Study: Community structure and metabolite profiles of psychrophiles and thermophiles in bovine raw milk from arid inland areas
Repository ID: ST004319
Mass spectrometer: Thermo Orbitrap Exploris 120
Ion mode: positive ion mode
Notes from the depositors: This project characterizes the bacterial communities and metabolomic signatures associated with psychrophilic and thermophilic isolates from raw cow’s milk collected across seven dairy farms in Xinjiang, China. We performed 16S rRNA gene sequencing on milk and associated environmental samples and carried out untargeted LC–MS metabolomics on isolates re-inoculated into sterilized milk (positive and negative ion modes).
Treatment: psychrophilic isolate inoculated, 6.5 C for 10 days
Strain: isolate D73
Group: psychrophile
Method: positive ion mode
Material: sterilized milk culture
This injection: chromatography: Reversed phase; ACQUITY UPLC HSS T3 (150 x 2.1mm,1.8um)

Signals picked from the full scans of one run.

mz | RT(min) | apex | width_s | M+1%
396.3715 | 6.98 | 1.4e5 | 4 | -
852.8088 | 6.98 | 4.4e5 | 6 | -
848.2100 | 6.98 | 4.4e5 | 5 | -
853.0047 | 6.98 | 3.7e5 | 3 | -
863.4245 | 6.98 | 3.6e5 | 2 | -
847.6177 | 6.98 | 2.7e5 | 3 | -
885.7385 | 6.98 | 2.6e5 | 3 | -
562.1115 | 6.98 | 2.4e5 | 2 | -
861.8312 | 6.98 | 2.4e5 | 4 | -
484.4732 | 6.98 | 2.3e5 | 4 | -
864.2182 | 6.98 | 2.1e5 | 1 | -
909.6117 | 6.98 | 1.8e5 | 2 | -
615.5824 | 6.98 | 1.8e5 | 3 | -
454.3745 | 6.98 | 1.5e5 | 2 | -
230.2485 | 6.98 | 1.4e5 | 3 | -
847.2187 | 6.98 | 4.5e5 | 2 | -
561.1121 | 6.98 | 4.0e5 | 4 | -
118.5278 | 6.98 | 3.4e5 | 13 | -
850.8235 | 6.98 | 2.9e5 | 3 | -
974.7751 | 6.98 | 2.7e5 | 4 | 70
848.4099 | 6.98 | 2.6e5 | 5 | -
684.6497 | 6.98 | 2.3e5 | 3 | -
327.2512 | 6.98 | 2.2e5 | 5 | -
685.3982 | 6.98 | 2.1e5 | 2 | -
610.1530 | 6.98 | 1.7e5 | 6 | -
369.3925 | 6.98 | 1.6e5 | 6 | -
781.9649 | 6.99 | 4.2e5 | 4 | -
521.1183 | 6.99 | 3.4e5 | 2 | 48
541.1219 | 6.99 | 2.8e5 | 22 | -
397.3476 | 6.99 | 2.2e5 | 5 | -
385.7247 | 6.99 | 2.2e5 | 3 | -
226.1805 | 6.99 | 2.2e5 | 16 | -
438.3797 | 6.99 | 1.9e5 | 6 | -
717.5249 | 6.99 | 1.7e5 | 3 | -
816.3867 | 6.99 | 1.5e5 | 2 | -
188.1284 | 6.99 | 3.7e5 | 2 | -
596.3862 | 6.99 | 3.1e5 | 2 | -
919.7349 | 6.99 | 3.0e5 | 14 | -
546.3427 | 6.99 | 2.9e5 | 9 | -
971.7098 | 6.99 | 2.5e5 | 8 | -
